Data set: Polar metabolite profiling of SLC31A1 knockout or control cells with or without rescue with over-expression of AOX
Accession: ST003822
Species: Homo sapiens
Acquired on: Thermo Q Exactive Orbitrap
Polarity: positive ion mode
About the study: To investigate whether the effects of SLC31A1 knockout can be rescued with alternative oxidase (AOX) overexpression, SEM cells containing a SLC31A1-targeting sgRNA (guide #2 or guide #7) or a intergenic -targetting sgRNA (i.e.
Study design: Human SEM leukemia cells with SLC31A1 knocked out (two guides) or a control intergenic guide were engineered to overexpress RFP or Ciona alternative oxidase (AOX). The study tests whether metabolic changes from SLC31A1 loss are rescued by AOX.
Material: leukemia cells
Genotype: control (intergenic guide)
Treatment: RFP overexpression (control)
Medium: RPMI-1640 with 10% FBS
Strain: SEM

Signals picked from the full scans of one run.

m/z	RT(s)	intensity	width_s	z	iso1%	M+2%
161.165	481	7.9e4	35	-	-	-
79.228	481	7.5e4	9	-	-	-
384.149	481	6.0e4	21	-	-	-
447.073	481	5.7e4	24	-	-	-
98.984	483	2.0e5	12	-	-	-
413.062	483	1.5e5	7	-	-	-
566.133	483	1.4e5	12	-	-	-
180.087	483	1.3e5	15	-	-	-
366.114	483	1.0e5	9	-	-	-
325.030	483	9.5e4	7	-	-	-
245.113	483	9.3e4	24	-	-	-
140.011	483	8.5e4	9	-	-	-
396.065	483	7.3e4	9	-	-	-
168.069	483	6.8e4	73	-	-	-
582.127	483	5.1e4	18	-	-	-
217.082	484	3.2e5	13	-	-	-
287.076	484	2.2e5	12	-	-	-
160.060	484	2.1e5	27	-	-	-
90.055	484	2.1e5	20	-	-	-
146.045	484	1.8e5	30	-	-	-
227.103	484	1.7e5	27	-	-	-
387.089	484	1.7e5	54	-	-	-
335.096	484	1.6e5	44	-	-	-
258.061	484	1.6e5	27	-	-	-
366.138	484	1.4e5	83	-	-	-
285.013	484	1.3e5	12	-	-	-
192.041	484	1.2e5	15	-	-	-
658.063	484	1.1e5	15	-	-	-
104.034	484	8.6e4	19	-	-	-
290.087	484	7.7e4	51	-	-	-
486.144	484	7.5e4	30	-	-	-
324.092	484	7.5e4	35	-	-	-
192.058	484	7.3e4	19	-	-	-
330.102	484	6.6e4	33	-	-	-
221.085	484	6.5e4	53	-	-	-
494.150	484	6.2e4	6	-	-	-
602.155	484	5.6e4	10	-	-	-
189.040	484	5.5e4	13	-	-	-
433.144	484	5.1e4	24	-	-	-
179.041	486	4.0e5	12	-	-	-
235.092	486	3.7e5	15	-	-	-
156.029	486	2.6e5	50	-	-	-
248.076	486	2.5e5	53	-	-	-
287.044	486	1.9e5	12	-	-	-
208.082	486	1.8e5	36	-	-	-
181.038	486	1.4e5	10	-	-	-
491.101	486	1.2e5	29	-	-	-
200.055	486	1.2e5	44	-	-	-
144.029	486	1.1e5	38	-	-	-
413.047	486	9.7e4	13	-	-	-
200.017	486	9.5e4	22	-	-	-
320.097	486	9.3e4	29	-	-	-
168.077	486	8.2e4	12	-	-	-
156.066	486	7.7e4	112	-	-	-
205.069	486	7.7e4	19	-	-	-
251.076	486	7.6e4	26	-	-	-
374.107	486	7.6e4	45	-	-	-
299.075	486	7.3e4	27	-	-	-
363.070	486	5.6e4	14	-	-	-
257.077	487	3.8e5	27	-	-	-
448.049	487	3.1e5	12	-	-	-
285.047	487	2.9e5	12	-	-	-
501.053	487	2.7e5	12	-	-	-
168.011	487	2.7e5	14	-	-	-
313.033	487	2.5e5	17	-	-	-
721.050	487	2.3e5	12	-	-	-
142.050	487	2.2e5	23	-	-	-
391.052	487	2.1e5	13	-	-	-
380.117	487	1.9e5	39	-	-	-
442.058	487	1.8e5	12	-	-	-
355.063	487	1.8e5	21	-	-	-
288.071	487	1.7e5	12	-	-	-
79.229	487	1.5e5	9	-	-	-
246.061	487	1.4e5	14	-	-	-
331.064	487	1.3e5	24	-	-	-
660.060	487	1.3e5	12	-	-	-
395.045	487	1.3e5	10	-	-	-
79.451	487	1.3e5	12	-	-	-
79.007	487	1.2e5	12	-	-	-
150.076	487	1.2e5	23	-	-	-
257.066	487	1.2e5	15	-	-	-
162.040	487	1.1e5	19	-	-	-
605.059	487	9.6e4	9	-	-	-
289.041	487	9.2e4	7	-	-	-
335.058	487	8.9e4	17	-	-	-
315.080	487	8.5e4	7	-	-	-
378.101	487	7.0e4	60	-	-	-
267.049	487	6.6e4	33	-	-	-
554.052	487	6.5e4	6	-	-	-
127.039	487	5.5e4	24	-	-	-
125.023	487	5.1e4	24	-	-	-
213.039	487	4.5e4	14	-	-	-
265.103	489	4.0e5	6	-	-	-
266.087	489	3.7e5	33	-	-	-
296.097	489	3.4e5	50	-	-	-
499.056	489	3.3e5	12	-	-	-
707.070	489	3.3e5	12	-	-	-
210.061	489	3.1e5	23	-	-	-
303.068	489	3.1e5	18	-	-	-
273.058	489	3.1e5	17	-	-	-
301.052	489	2.9e5	24	-	-	-
407.081	489	2.9e5	23	-	-	-
209.077	489	2.8e5	30	-	-	-
260.076	489	2.7e5	38	-	-	-
173.056	489	2.6e5	57	-	-	-
333.080	489	2.6e5	21	-	-	-
497.059	489	2.5e5	12	-	-	-
214.032	489	2.5e5	24	-	-	-
410.072	489	2.3e5	15	-	-	-
147.029	489	2.3e5	12	-	-	-
351.009	489	2.3e5	16	-	-	-
233.066	489	2.3e5	30	-	-	-
393.049	489	2.2e5	12	-	-	-
283.049	489	2.0e5	12	-	-	-
174.076	489	1.7e5	20	-	-	-
336.072	489	1.7e5	14	-	-	-
359.038	489	1.6e5	11	-	-	-
450.046	489	1.6e5	9	-	-	-
277.102	489	1.4e5	18	-	-	-
304.065	489	1.4e5	35	-	-	-
242.066	489	1.4e5	29	-	-	-
312.092	489	1.3e5	24	-	-	-
329.047	489	1.2e5	18	-	-	-
503.050	489	1.1e5	10	-	-	-
143.034	489	1.1e5	17	-	-	-
139.039	489	1.1e5	30	-	-	-
389.055	489	1.0e5	9	-	-	-
264.071	489	9.9e4	22	-	-	-
129.018	489	9.7e4	12	-	-	-
495.062	489	9.5e4	9	-	-	-
298.112	489	9.4e4	27	-	-	-
319.046	489	9.3e4	15	-	-	-
194.102	489	9.3e4	32	-	-	-
334.112	489	9.2e4	54	-	-	-
232.027	489	9.2e4	8	-	-	-
321.092	489	8.9e4	29	-	-	-
284.097	489	8.7e4	19	-	-	-
353.086	489	8.1e4	25	-	-	-
316.063	489	8.1e4	48	-	-	-
327.079	489	7.8e4	27	-	-	-
464.082	489	7.2e4	8	-	-	-
140.034	489	6.9e4	30	-	-	-
79.672	489	6.8e4	7	-	-	-
201.040	489	6.7e4	13	-	-	-
78.785	489	6.4e4	9	-	-	-
406.131	489	5.6e4	20	-	-	-
163.072	489	5.2e4	12	-	-	-
245.076	489	4.9e4	17	-	-	-
127.050	489	4.5e4	21	-	-	-
203.056	490	3.1e5	14	-	-	-
190.071	490	2.9e5	36	-	-	-
403.084	490	2.6e5	59	-	-	-
345.042	490	2.1e5	15	-	-	-
319.076	490	2.1e5	12	-	-	-
410.128	490	1.8e5	27	-	-	-
176.055	490	1.5e5	29	-	-	-
215.055	490	1.5e5	26	-	-	-
148.097	490	1.4e5	35	-	-	-
185.045	490	1.4e5	32	-	-	-
290.055	490	1.4e5	12	-	-	-
263.087	490	1.3e5	15	-	-	-
364.067	490	1.2e5	9	-	-	-
230.066	490	1.1e5	44	-	-	-
157.050	490	1.1e5	29	-	-	-
338.071	490	1.1e5	14	-	-	-
307.081	490	1.0e5	11	-	-	-
318.080	490	9.2e4	35	-	-	-
359.058	490	8.2e4	69	-	-	-
356.117	490	8.1e4	39	-	-	-
151.039	490	7.5e4	32	-	-	-
143.045	490	7.3e4	26	-	-	-
343.063	490	7.3e4	18	-	-	-
231.030	490	7.0e4	15	-	-	-
175.043	490	6.9e4	19	-	-	-
363.053	490	6.8e4	24	-	-	-
413.068	490	6.4e4	20	-	-	-
158.045	490	5.6e4	17	-	-	-
234.061	490	5.5e4	15	-	-	-
406.098	490	5.0e4	9	-	-	-
216.087	492	1.9e5	21	-	-	-
666.129	492	1.5e5	12	-	-	-
361.074	492	1.4e5	23	-	-	-
429.062	492	9.4e4	23	-	-	-
386.128	492	8.0e4	44	-	-	-
170.045	492	7.6e4	20	-	-	-
286.113	493	1.1e5	18	-	-	-
118.050	493	5.6e4	20	-	-	-
281.106	493	5.0e4	14	-	-	-
195.088	493	4.7e4	17	-	-	-
238.092	495	3.8e5	15	-	-	-
192.087	495	2.8e5	30	-	-	-
167.034	495	1.3e5	32	-	-	-
354.101	495	9.2e4	32	-	-	-
322.105	495	8.6e4	9	-	-	-
434.097	495	7.8e4	45	-	-	-
182.045	495	5.9e4	32	-	-	-
277.053	495	5.5e4	17	-	-	-
230.114	495	4.2e4	8	-	-	-
435.090	495	4.2e4	6	-	-	-
141.999	496	1.8e5	17	-	-	-
396.112	496	1.6e5	26	-	-	-
380.080	496	5.0e4	8	-	-	-
226.071	496	5.0e4	9	-	-	-
284.076	496	4.3e4	9	-	-	-
405.099	498	2.5e5	27	-	-	-
247.140	498	1.6e5	17	-	-	-
314.084	498	1.2e5	12	-	-	-
317.047	498	1.1e5	21	-	-	-
449.068	498	6.4e4	23	-	-	-
256.045	498	5.6e4	8	-	-	-
251.051	498	4.7e4	11	-	-	-
153.066	498	4.6e4	17	-	-	-
342.118	498	4.4e4	6	-	-	-
213.087	498	3.7e4	9	-	-	-
88.112	499	1.4e5	17	-	-	-
228.050	499	1.0e5	26	-	-	-
308.133	499	6.5e4	21	-	-	-
421.096	499	5.1e4	20	-	-	-
442.118	499	4.5e4	17	-	-	-
168.069	499	4.2e4	20	-	-	-
231.047	501	3.0e5	9	-	-	-
398.127	501	1.9e5	45	-	-	-
390.102	501	9.4e4	54	-	-	-
584.144	501	6.4e4	12	-	-	-
344.107	501	5.3e4	9	-	-	-
300.070	501	3.8e4	18	-	-	-
760.576	501	3.6e4	14	-	-	-
153.091	501	3.2e4	9	-	-	-
319.063	502	3.8e5	30	1	12	-
431.057	502	1.5e5	12	-	-	-
205.118	502	9.2e4	9	-	-	-
191.103	502	6.8e4	11	-	-	-
346.112	502	5.3e4	20	-	-	-
181.050	502	4.7e4	8	-	-	-
274.092	504	2.6e5	21	-	-	-
332.095	504	1.8e5	15	-	-	-
215.066	504	1.7e5	14	-	-	-
431.078	504	1.3e5	74	-	-	-
455.122	504	7.0e4	20	-	-	-
187.108	504	5.6e4	12	-	-	-
335.037	504	5.0e4	17	-	-	-
310.113	505	3.0e5	16	-	-	-
512.160	505	2.7e5	10	1	21	-
292.102	505	2.4e5	42	-	-	-
595.113	505	1.3e5	18	-	-	-
530.172	505	9.3e4	13	-	-	-
430.134	505	8.2e4	15	-	-	-
395.106	505	7.5e4	18	-	-	-
275.124	505	5.3e4	6	-	-	-
165.051	505	5.1e4	19	-	-	-
332.063	505	4.7e4	7	-	-	-
78.067	507	3.5e5	13	-	-	-
196.073	507	2.9e5	23	-	-	-
328.103	507	2.1e5	10	-	-	-
333.059	507	2.0e5	10	-	-	-
426.123	507	1.9e5	45	-	-	-
124.073	507	1.2e5	13	-	-	-
460.146	507	1.1e5	7	-	-	-
412.144	507	1.1e5	13	-	-	-
322.123	507	7.7e4	9	-	-	-
528.156	507	7.1e4	13	-	-	-
136.022	507	6.6e4	36	-	-	-
416.139	507	6.2e4	13	-	-	-
378.114	507	5.7e4	7	-	-	-
182.033	507	5.6e4	14	-	-	-
161.092	507	5.5e4	12	-	-	-
517.171	507	5.1e4	7	-	-	-
152.071	507	5.0e4	15	-	-	-
484.165	507	4.6e4	7	-	-	-
524.161	508	3.7e5	12	1	30	-
363.069	508	3.4e5	12	-	-	-
132.105	508	1.9e5	12	-	-	-
556.148	508	1.5e5	18	-	-	-
385.051	508	9.1e4	10	-	-	-
161.165	508	6.6e4	27	-	-	-
356.098	508	6.3e4	7	-	-	-
143.081	508	5.2e4	20	-	-	-
140.126	508	5.1e4	22	-	-	-
229.199	508	4.7e4	20	-	-	-
95.060	508	4.6e4	18	-	-	-
309.060	508	3.3e4	9	-	-	-
394.132	510	2.3e5	12	-	-	-
196.064	510	1.3e5	13	-	-	-
472.145	510	1.2e5	9	-	-	-
306.098	510	1.2e5	10	-	-	-
362.073	510	8.4e4	10	-	-	-
456.134	510	8.1e4	10	-	-	-
506.149	510	8.0e4	9	-	-	-
179.037	510	6.1e4	6	-	-	-
444.378	510	5.7e4	22	-	-	-
170.118	510	5.6e4	29	-	-	-
321.061	510	5.3e4	7	-	-	-
494.150	510	5.1e4	18	-	-	-
445.977	510	4.7e4	17	-	-	-
358.114	511	2.9e5	10	-	-	-
164.091	511	2.8e5	22	-	-	-
568.149	511	2.2e5	12	-	-	-
424.144	511	1.9e5	15	-	-	-
540.157	511	1.7e5	9	-	-	-
211.019	511	1.2e5	15	-	-	-
510.145	511	1.1e5	13	-	-	-
371.040	511	9.0e4	15	-	-	-
177.160	511	7.1e4	34	-	-	-
401.212	511	7.1e4	18	-	-	-
138.091	511	5.9e4	26	-	-	-
167.092	511	5.6e4	13	-	-	-
228.232	511	4.9e4	20	-	-	-
80.049	511	4.3e4	15	-	-	-
176.092	513	3.0e5	10	-	-	-
542.172	513	1.1e5	15	-	-	-
357.118	513	9.5e4	10	-	-	-
371.314	513	7.3e4	9	-	-	-
145.134	513	6.2e4	16	-	-	-
75.100	513	5.8e4	9	-	-	-
187.070	513	5.7e4	7	-	-	-
227.184	513	4.9e4	19	-	-	-
158.045	513	4.7e4	13	-	-	-
193.143	513	4.3e4	18	-	-	-
170.129	513	4.2e4	10	-	-	-
351.091	513	4.1e4	13	-	-	-
175.072	514	2.2e5	12	-	-	-
164.067	514	1.7e5	28	-	-	-
290.134	514	1.5e5	15	-	-	-
146.165	514	1.2e5	39	-	-	-
288.055	514	1.0e5	9	-	-	-
499.215	514	1.0e5	10	-	-	-
384.093	514	9.0e4	12	-	-	-
358.071	514	7.4e4	12	-	-	-
117.076	514	6.0e4	7	-	-	-
514.176	514	5.4e4	7	-	-	-
387.053	514	5.2e4	9	-	-	-
135.095	516	3.8e5	15	-	-	-
294.109	516	2.7e5	12	1	22	-
128.143	516	1.7e5	43	-	-	-
98.984	516	1.4e5	7	-	-	-
123.040	516	1.3e5	24	-	-	-
86.096	516	1.3e5	6	-	-	-
258.217	516	1.2e5	21	-	-	-
375.197	516	1.1e5	12	-	-	-
157.074	516	1.1e5	22	-	-	-
293.010	516	1.0e5	15	-	-	-
368.117	516	8.8e4	30	-	-	-
332.146	516	4.9e4	9	-	-	-
251.124	517	3.1e5	10	-	-	-
258.136	517	1.5e5	9	-	-	-
284.106	517	1.1e5	7	-	-	-
688.107	517	9.0e4	6	-	-	-
184.181	517	5.2e4	25	-	-	-
160.097	517	4.4e4	10	-	-	-
381.101	517	4.3e4	6	-	-	-
265.111	519	2.5e5	27	-	-	-
463.088	519	2.3e5	15	-	-	-
71.073	519	1.6e5	12	-	-	-
432.142	519	1.5e5	9	-	-	-
365.069	519	1.1e5	25	-	-	-
526.140	519	9.0e4	15	-	-	-
240.099	519	8.1e4	12	-	-	-
461.358	519	8.0e4	25	-	-	-
296.065	519	7.9e4	6	-	-	-
500.160	519	6.4e4	18	-	-	-
114.066	519	6.2e4	7	-	-	-
141.139	519	5.4e4	25	-	-	-
182.033	519	4.9e4	6	-	-	-
259.107	520	3.6e5	16	-	-	-
98.984	520	2.0e5	9	-	-	-
166.062	520	6.5e4	7	-	-	-
71.072	520	5.2e4	10	-	-	-
442.127	522	3.1e5	6	-	-	-
480.115	522	1.7e5	21	-	-	-
351.071	522	1.3e5	12	-	-	-
430.107	522	1.1e5	16	-	-	-
131.082	522	9.7e4	9	-	-	-
166.026	522	5.5e4	6	-	-	-
230.027	523	1.9e5	18	-	-	-
315.068	523	1.9e5	18	-	-	-
230.079	523	1.6e5	9	-	-	-
372.057	523	1.2e5	9	-	-	-
323.011	523	1.2e5	13	-	-	-
127.020	523	9.0e4	12	-	-	-
126.055	523	6.1e4	33	-	-	-
256.104	523	5.2e4	13	-	-	-
183.029	523	5.2e4	7	-	-	-
523.048	525	2.0e5	10	-	-	-
773.070	525	2.0e5	9	-	-	-
264.071	525	1.7e5	13	-	-	-
297.057	525	1.6e5	16	-	-	-
377.070	525	1.2e5	55	-	-	-
345.055	525	1.0e5	18	-	-	-
155.034	525	7.8e4	18	-	-	-
317.047	525	7.5e4	12	-	-	-
305.086	525	6.1e4	16	-	-	-
344.096	525	6.0e4	12	-	-	-
115.123	525	5.7e4	34	-	-	-
127.039	525	5.7e4	9	-	-	-
249.060	526	3.1e5	15	-	-	-
501.066	526	2.5e5	7	-	-	-
398.031	526	2.2e5	12	1	28	-
307.065	526	2.1e5	18	-	-	-
306.081	526	2.1e5	24	-	-	-
322.076	526	2.1e5	35	-	-	-
